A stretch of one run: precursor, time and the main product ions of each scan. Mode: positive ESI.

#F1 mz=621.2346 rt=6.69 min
strong (>30%): 474.237 534.224 621.234 540.004 475.240 535.227 500.216
medium (5-30%): 499.209 490.232 473.229 561.212 472.222 477.986 501.222

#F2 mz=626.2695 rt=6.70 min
strong (>30%): 623.032
medium (5-30%): 624.034 538.256 565.244 541.008 626.268 343.186 623.239 536.228 476.244 566.248 539.260
weak (<5%): 521.254 622.025

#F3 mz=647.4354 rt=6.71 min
strong (>30%): 343.185 361.196
medium (5-30%): 344.189 362.200
weak (<5%): 345.191 363.204

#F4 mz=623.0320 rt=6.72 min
strong (>30%): 623.031 540.004 477.986
medium (5-30%): 558.015 393.963 534.225 474.237 621.234 475.990 455.983 413.970 415.966 331.944 541.006

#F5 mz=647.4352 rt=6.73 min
strong (>30%): 343.185
medium (5-30%): 361.193 344.188 520.507 645.411 349.208 647.437 362.199 502.498 521.507 509.038 265.266 531.351 341.163

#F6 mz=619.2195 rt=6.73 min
strong (>30%): 540.005 477.985 558.015
medium (5-30%): 393.964 474.238 475.990 534.224 455.984 415.967 413.969 532.208 472.221 619.219 331.944

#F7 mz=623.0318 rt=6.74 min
strong (>30%): 623.032 540.003 477.985
medium (5-30%): 558.015 475.990 393.964 455.983 474.238 534.224 413.972 343.185 415.967 621.234 331.944

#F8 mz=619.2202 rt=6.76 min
strong (>30%): 540.004 477.985 558.014
medium (5-30%): 393.964 475.990 455.985 534.223 413.972 415.967 474.237 331.943 351.951 541.008 532.208

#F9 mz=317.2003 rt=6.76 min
strong (>30%): 119.060 105.043 131.062 145.077 161.076 173.113 133.076 107.059 135.056 149.075 171.097 110.948 170.087 175.092

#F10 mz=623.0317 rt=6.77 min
strong (>30%): 623.032 540.004 558.015
medium (5-30%): 477.984 393.964 475.989 455.983 413.970 415.967 331.944 541.008 534.224 351.951 621.233

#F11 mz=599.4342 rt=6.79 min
strong (>30%): 337.197 319.186
medium (5-30%): 355.208 338.200 264.251 346.234 343.196 320.188 521.316 177.111 597.319 373.194

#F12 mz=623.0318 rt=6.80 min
strong (>30%): 623.032 540.004 477.986
medium (5-30%): 558.015 393.964 475.991 455.983 413.971 415.967 331.944 541.008 289.932 351.952
weak (<5%): 457.978

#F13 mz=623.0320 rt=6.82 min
strong (>30%): 623.032 540.004 477.985
medium (5-30%): 558.015 475.989 393.964 455.982 413.972 331.945 415.967 541.007 457.980 351.950 289.931

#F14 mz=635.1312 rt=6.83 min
strong (>30%): 635.130
medium (5-30%): 633.146
weak (<5%): 558.232 472.217 115.062 365.311 145.079 575.236 618.120 357.059 617.128 471.219 633.438 517.328

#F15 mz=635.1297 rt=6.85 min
strong (>30%): 635.129
medium (5-30%): 633.153
weak (<5%): 115.061 617.113 365.316 278.279 633.240 226.935 358.060 619.114 366.285 286.002 383.322 133.079

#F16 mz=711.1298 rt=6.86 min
strong (>30%): 711.131
medium (5-30%): 708.577 709.551 708.174
weak (<5%): 709.168 582.170 584.170 583.173 694.131 585.166 693.127 359.021 225.027 629.557

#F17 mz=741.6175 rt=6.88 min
strong (>30%): 741.616 380.309
medium (5-30%): 381.312 439.386 116.045
weak (<5%): 440.390 265.240 398.317 336.315 382.314 299.051 282.267 117.048 359.019

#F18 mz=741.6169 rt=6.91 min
strong (>30%): 741.617 380.309
medium (5-30%): 381.313 439.384 116.045
weak (<5%): 440.390 265.239 336.319 382.315 398.321 282.265 70.034 299.053 334.302

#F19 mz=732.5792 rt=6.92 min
strong (>30%): 732.580
medium (5-30%): 474.376 236.135 494.342 729.615 184.055 730.626 475.376
weak (<5%): 495.347 366.289 476.333 596.908 456.370 144.079

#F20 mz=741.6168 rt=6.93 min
strong (>30%): 741.616 380.309
medium (5-30%): 381.312 439.384 116.045
weak (<5%): 440.390 265.238 398.317 382.314 336.317 334.300 299.050 70.034 282.268

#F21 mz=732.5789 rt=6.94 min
strong (>30%): 732.582
medium (5-30%): 474.376 494.344 475.376 184.055 729.615 236.134 730.626
weak (<5%): 496.354 144.081 185.057 366.292 118.026 380.320

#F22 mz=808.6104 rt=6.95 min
strong (>30%): 808.613 184.054
medium (5-30%): 185.057
weak (<5%): 806.573 124.978 805.646 522.369 313.260 477.078 393.222 776.046

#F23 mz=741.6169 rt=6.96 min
strong (>30%): 741.616 380.309
medium (5-30%): 381.312 439.385 116.045
weak (<5%): 440.392 265.240 336.317 398.320 334.303 382.316 359.019 117.047 282.268

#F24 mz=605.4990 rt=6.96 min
strong (>30%): 407.420 123.093 389.408 111.091 137.110 97.074 95.058
medium (5-30%): 83.056 109.075 346.232 151.125 408.423 200.933 264.255

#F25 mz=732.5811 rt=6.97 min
strong (>30%): 732.579
medium (5-30%): 474.379 494.344 729.616 184.055 236.137 380.307 730.614
weak (<5%): 475.376 495.345 476.334 185.059 456.358 144.081

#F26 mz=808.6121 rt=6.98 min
strong (>30%): 808.613 184.054
medium (5-30%): 522.377 806.579
weak (<5%): 504.358 104.080 185.056 805.529 143.047 185.126 313.269

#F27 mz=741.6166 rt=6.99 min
strong (>30%): 741.616 380.309
medium (5-30%): 381.313 439.384 116.045
weak (<5%): 440.389 265.240 398.322 336.318 282.267 382.313 334.299 299.050 247.230

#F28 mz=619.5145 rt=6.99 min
strong (>30%): 540.005 477.985 558.014
medium (5-30%): 475.990 393.964 455.983 413.970 415.968 331.945 433.435 351.952 541.008 353.948 457.980

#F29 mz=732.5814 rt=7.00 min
strong (>30%): 732.579
medium (5-30%): 474.374 494.347 184.055 730.612 236.134 495.348 475.378 729.613
weak (<5%): 476.340 456.366 381.315 457.370 380.316

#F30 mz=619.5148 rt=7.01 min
strong (>30%): 540.004 477.985 558.015
medium (5-30%): 475.990 393.964 455.983 413.970 415.966 331.945 541.006 351.950 457.980 289.931
weak (<5%): 395.959

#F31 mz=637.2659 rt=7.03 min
strong (>30%): 550.255 637.269 551.259
medium (5-30%): 635.141 634.147 635.251 552.266 548.251 383.322 563.233 501.221 491.238 500.218 577.240

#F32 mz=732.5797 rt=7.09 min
strong (>30%): 732.579
medium (5-30%): 474.375 184.054 236.135 729.616 730.623 475.378
weak (<5%): 494.340 495.343 456.364 118.023 417.296 730.566 144.078

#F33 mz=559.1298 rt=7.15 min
strong (>30%): 559.129
weak (<5%): 357.060 223.047 301.049 225.044 356.061 299.051 286.996 358.060 227.025 224.049 355.063 284.999 285.998

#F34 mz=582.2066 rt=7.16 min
strong (>30%): 549.248 299.051 355.061 223.048 550.252 300.052
medium (5-30%): 356.063 281.039 167.035 371.092 149.023 551.255 225.029 301.047

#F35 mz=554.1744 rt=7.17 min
strong (>30%): 355.061 223.048 299.051 225.028 284.998 356.062
medium (5-30%): 281.039 357.060 224.049 266.986 300.051 371.093 285.999 207.015

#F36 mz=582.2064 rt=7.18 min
strong (>30%): 299.050 355.062 281.039 300.051 149.023 223.048
medium (5-30%): 167.035 301.048 344.967 359.019 415.031 356.063 284.999 549.249

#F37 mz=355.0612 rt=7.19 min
strong (>30%): 284.998 266.986 268.967
medium (5-30%): 73.016 285.998 286.995 267.988 355.061 91.029 303.009 269.966 250.954 270.963
weak (<5%): 304.008

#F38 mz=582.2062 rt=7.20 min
strong (>30%): 299.050 355.061 549.247 223.047 550.252 300.051 225.028
medium (5-30%): 281.039 284.998 371.095 356.063 301.049 149.023 357.058

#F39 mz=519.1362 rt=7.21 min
strong (>30%): 299.050 281.038 149.023 167.035
medium (5-30%): 344.967 300.051 147.044 301.049 225.027 282.040 283.024 239.081 326.958 415.031

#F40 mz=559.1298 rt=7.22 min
strong (>30%): 559.129
weak (<5%): 357.059 223.048 225.041 301.050 299.049 286.998 227.025 284.997 356.061 224.050 358.059 355.060 300.054

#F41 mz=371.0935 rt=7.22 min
strong (>30%): 284.998 266.986 299.050 268.967
medium (5-30%): 73.016 285.998 281.040 283.019 286.996 267.986 149.023 300.050 167.035 303.009

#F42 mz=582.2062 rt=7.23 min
strong (>30%): 549.250 550.255 355.060 223.048 299.051
medium (5-30%): 551.260 521.255 449.234 553.278 476.218 300.052 225.027 284.995 356.062

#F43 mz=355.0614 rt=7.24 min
strong (>30%): 284.999 266.987 268.962
medium (5-30%): 73.015 286.996 285.996 267.986 91.030 304.011 355.060 230.128 250.955 269.963 303.005

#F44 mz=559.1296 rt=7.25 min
strong (>30%): 559.129
weak (<5%): 357.060 301.047 223.048 225.032 299.051 286.996 224.050 356.061 355.060 227.026 284.995 358.062 73.016

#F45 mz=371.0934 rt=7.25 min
strong (>30%): 284.998 266.986 299.051
medium (5-30%): 268.966 285.998 73.016 281.038 283.019 286.996 149.022 267.983 300.051 303.010 91.029

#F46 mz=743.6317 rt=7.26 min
strong (>30%): 743.631 380.308 741.616
medium (5-30%): 381.314 439.384 116.046
weak (<5%): 440.387 265.241 398.320 336.319 382.315 299.050 334.302 282.267

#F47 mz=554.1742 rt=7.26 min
strong (>30%): 355.061 223.048 299.050 284.998 225.027 356.063
medium (5-30%): 281.039 266.986 357.059 224.049 300.051 226.029 285.996 371.092

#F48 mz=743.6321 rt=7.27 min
strong (>30%): 743.632 380.309 741.616
medium (5-30%): 381.312 439.385 116.045
weak (<5%): 440.386 265.241 398.320 336.320 382.318 299.052 282.267 70.034

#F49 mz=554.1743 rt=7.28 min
strong (>30%): 355.061 223.048 299.051 284.997 225.027 356.062 281.039
medium (5-30%): 266.989 224.048 357.056 300.052 207.016 371.090 285.999

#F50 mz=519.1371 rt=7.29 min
strong (>30%): 299.050 281.040 149.023
medium (5-30%): 300.052 344.970 167.034 147.042 301.049 283.019 359.024 326.957 225.027 168.033 415.037

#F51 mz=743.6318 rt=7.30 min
strong (>30%): 743.632 380.309 741.616
medium (5-30%): 381.312 439.384 116.045
weak (<5%): 440.390 382.315 398.320 265.241 336.317 299.050 334.299 282.268

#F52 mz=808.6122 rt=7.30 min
strong (>30%): 184.054 808.612
medium (5-30%): 806.576
weak (<5%): 185.058 522.376 504.350 124.974 429.841

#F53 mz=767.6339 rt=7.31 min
strong (>30%): 767.633 406.324
medium (5-30%): 706.541 407.331 465.404 116.046 707.538
weak (<5%): 705.523 184.052 629.170 765.615 764.595 402.293 291.259

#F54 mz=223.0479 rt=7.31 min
strong (>30%): 207.016 208.995 190.982 209.996
medium (5-30%): 155.952 208.018 132.987

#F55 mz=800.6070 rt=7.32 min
strong (>30%): 800.605
medium (5-30%): 104.081 184.055 132.078
weak (<5%): 619.469 743.461 620.474 313.262 86.067 146.958 133.080 597.499 240.219 744.470

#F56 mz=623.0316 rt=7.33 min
strong (>30%): 623.032 540.004 477.985
medium (5-30%): 558.014 393.965 475.990 455.982 413.971 331.944 415.968 541.006 351.950 457.979 289.931

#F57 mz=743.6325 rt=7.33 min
strong (>30%): 743.632 380.308 741.616
medium (5-30%): 381.312 439.384 116.045
weak (<5%): 440.392 265.238 382.315 398.318 336.320 299.051 149.023 282.269

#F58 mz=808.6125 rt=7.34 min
strong (>30%): 184.054 808.612
medium (5-30%): 806.573
weak (<5%): 185.059 522.378 504.360 124.975 505.372 206.049

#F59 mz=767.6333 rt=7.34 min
strong (>30%): 767.636 406.328 706.544
medium (5-30%): 184.053 707.541 407.327 465.400 408.339 116.045 402.293 705.521
weak (<5%): 466.405 765.626 708.540

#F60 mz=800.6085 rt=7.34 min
strong (>30%): 800.609
medium (5-30%): 104.080 184.054 619.470 132.078
weak (<5%): 798.186 743.466 620.469 86.068 443.266 359.237 559.155 444.276 80.920

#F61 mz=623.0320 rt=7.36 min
strong (>30%): 623.032 540.004 477.985
medium (5-30%): 558.015 475.989 393.963 455.983 415.966 413.971 331.945 541.006 351.951
weak (<5%): 457.980 289.932

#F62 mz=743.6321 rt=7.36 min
strong (>30%): 743.633 380.308
medium (5-30%): 741.617 381.313 439.386 116.045
weak (<5%): 440.387 382.312 398.319 265.238 336.320 247.227 299.050 70.034

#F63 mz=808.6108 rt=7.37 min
strong (>30%): 184.055 808.612
medium (5-30%): 185.058 806.572
weak (<5%): 522.373 504.368 124.975 523.382 805.638 144.078 465.303

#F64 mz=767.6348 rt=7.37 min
strong (>30%): 767.632 406.327
medium (5-30%): 706.541 707.546 184.054 402.296 116.045 597.472 407.329 465.406 708.544
weak (<5%): 403.292 705.531 598.480

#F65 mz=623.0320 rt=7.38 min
strong (>30%): 623.032 540.004
medium (5-30%): 477.986 558.016 475.989 393.964 455.983 413.971 415.966 331.944 541.007 351.952
weak (<5%): 353.947 289.930

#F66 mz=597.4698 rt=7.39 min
strong (>30%): 597.471
medium (5-30%): 563.264 564.267
weak (<5%): 475.208 595.296 278.270 149.022 418.985 147.042 400.972 419.993 565.243 594.412 566.240

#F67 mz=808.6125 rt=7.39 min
strong (>30%): 808.612 184.055
medium (5-30%): 806.575
weak (<5%): 185.058 522.380 124.975 504.365 86.066 186.059 200.108 703.531 106.929 641.494 505.370

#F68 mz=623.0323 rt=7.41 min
strong (>30%): 623.032 540.004 477.986
medium (5-30%): 558.015 393.964 475.990 455.983 415.967 413.972 541.006 331.944 351.951
weak (<5%): 289.931 329.949

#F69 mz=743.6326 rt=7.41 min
strong (>30%): 743.632 380.309
medium (5-30%): 741.617 381.313 439.384 116.045
weak (<5%): 440.386 398.322 265.238 382.314 282.266 336.314 299.050 175.127

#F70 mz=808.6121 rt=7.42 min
strong (>30%): 184.054 808.614
medium (5-30%): 806.575 185.059 641.502
weak (<5%): 522.364 642.494 523.377 186.059 703.530 504.377 125.114 505.366 685.961

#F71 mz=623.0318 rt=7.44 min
strong (>30%): 623.032 540.004 477.986
medium (5-30%): 558.016 393.963 475.989 455.982 413.971 331.944 415.967 541.007 351.950 457.978 289.932

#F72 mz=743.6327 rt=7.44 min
strong (>30%): 743.632 380.309
medium (5-30%): 381.311 741.616 439.384 116.045
weak (<5%): 440.387 265.240 382.318 398.321 336.316 334.303 299.050 70.033

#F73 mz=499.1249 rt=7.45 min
strong (>30%): 499.125
weak (<5%): 361.019 239.062 237.065 362.020 238.064 225.041 227.025 172.992 223.050 344.011 430.432 343.006 301.052

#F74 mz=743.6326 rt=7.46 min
strong (>30%): 743.631 380.309
medium (5-30%): 381.313 439.386 741.617 116.045
weak (<5%): 440.388 265.241 398.318 355.061 418.990 400.978 336.315 382.316

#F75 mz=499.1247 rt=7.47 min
strong (>30%): 499.122
medium (5-30%): 496.487 184.870 158.939 239.064 265.250 223.049 105.043 361.216 238.063
weak (<5%): 252.862 430.442 497.477 227.026

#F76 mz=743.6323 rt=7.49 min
strong (>30%): 743.633 380.309
medium (5-30%): 381.311 439.387 116.045 741.617
weak (<5%): 418.989 400.978 355.062 440.389 299.049 265.240 149.023 398.321

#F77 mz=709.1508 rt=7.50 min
strong (>30%): 709.150
weak (<5%): 707.170 446.339 707.632 629.560 355.059 692.135 357.060 356.062 184.060 276.252 115.060 472.364 277.260

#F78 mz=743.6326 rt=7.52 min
strong (>30%): 743.633 380.309
medium (5-30%): 381.313 439.383 116.046 741.616
weak (<5%): 440.388 265.238 382.317 398.322 336.316 334.301 282.267 299.049

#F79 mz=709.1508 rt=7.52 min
strong (>30%): 709.151
medium (5-30%): 707.173 276.259
weak (<5%): 184.053 498.383 236.129 629.556 474.376 707.576 454.349 707.631 357.057 121.074 470.345

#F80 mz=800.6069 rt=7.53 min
strong (>30%): 800.607
medium (5-30%): 184.055 104.080 132.079
weak (<5%): 660.468 619.467 105.084 133.083 739.510 620.474 194.984 797.641 796.673 491.154

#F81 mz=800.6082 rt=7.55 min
strong (>30%): 800.607
medium (5-30%): 104.080 184.054 132.079
weak (<5%): 660.462 146.959 661.460 619.462 743.467 798.209 86.067 739.506 503.345 798.623

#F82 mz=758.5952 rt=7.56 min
strong (>30%): 758.594 184.055
medium (5-30%): 755.633 756.639 394.327 474.376 520.362 395.329
weak (<5%): 456.359 236.135 642.452 167.035 522.374 299.053

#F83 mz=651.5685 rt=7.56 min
strong (>30%): 115.061 651.567 351.292 369.301
medium (5-30%): 352.288 116.044 379.326 397.335 377.309 387.315 370.303 237.205 649.143 649.441

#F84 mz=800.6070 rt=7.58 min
strong (>30%): 800.606
medium (5-30%): 104.080 184.054 132.078
weak (<5%): 105.082 178.088 661.466 660.465 86.069 472.358 226.938 620.485 184.871 797.652

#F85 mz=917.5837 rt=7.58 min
strong (>30%): 551.264 552.269 917.584 639.283
medium (5-30%): 640.284 510.388 553.270 104.080 830.566 511.388 831.583 607.249 638.267 885.558

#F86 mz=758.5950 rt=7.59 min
strong (>30%): 758.595 184.054 755.634
medium (5-30%): 756.633 394.324 395.329 474.375
weak (<5%): 299.053 130.061 236.137 453.398 185.060 359.019 225.025

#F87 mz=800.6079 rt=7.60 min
strong (>30%): 800.607
medium (5-30%): 104.080 184.054 132.078
weak (<5%): 660.459 178.088 738.500 797.025 740.520 620.464 663.478 661.463 544.363 739.507

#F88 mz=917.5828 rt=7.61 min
strong (>30%): 551.263 917.579 552.270 639.282
medium (5-30%): 830.579 640.284 553.274 104.080 510.392 184.054 641.288 831.568 638.268
weak (<5%): 579.264

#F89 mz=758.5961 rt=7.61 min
strong (>30%): 758.595 184.054 755.635
medium (5-30%): 756.637 394.325 395.332
weak (<5%): 474.375 236.133 520.360 118.025 755.507 130.060 756.544 299.051

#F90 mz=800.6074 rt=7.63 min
strong (>30%): 800.608
medium (5-30%): 104.080 184.054 132.080
weak (<5%): 660.464 619.475 146.959 739.507 661.469 662.474 185.056 798.625 86.067 797.984

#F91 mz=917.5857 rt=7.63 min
strong (>30%): 551.263 917.583 552.270 639.282
medium (5-30%): 640.279 553.270 510.392 830.579 184.054 607.256
weak (<5%): 104.079 641.283 579.259 638.285

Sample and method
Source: Cyanobacteria
Instrument: maXis
Sample: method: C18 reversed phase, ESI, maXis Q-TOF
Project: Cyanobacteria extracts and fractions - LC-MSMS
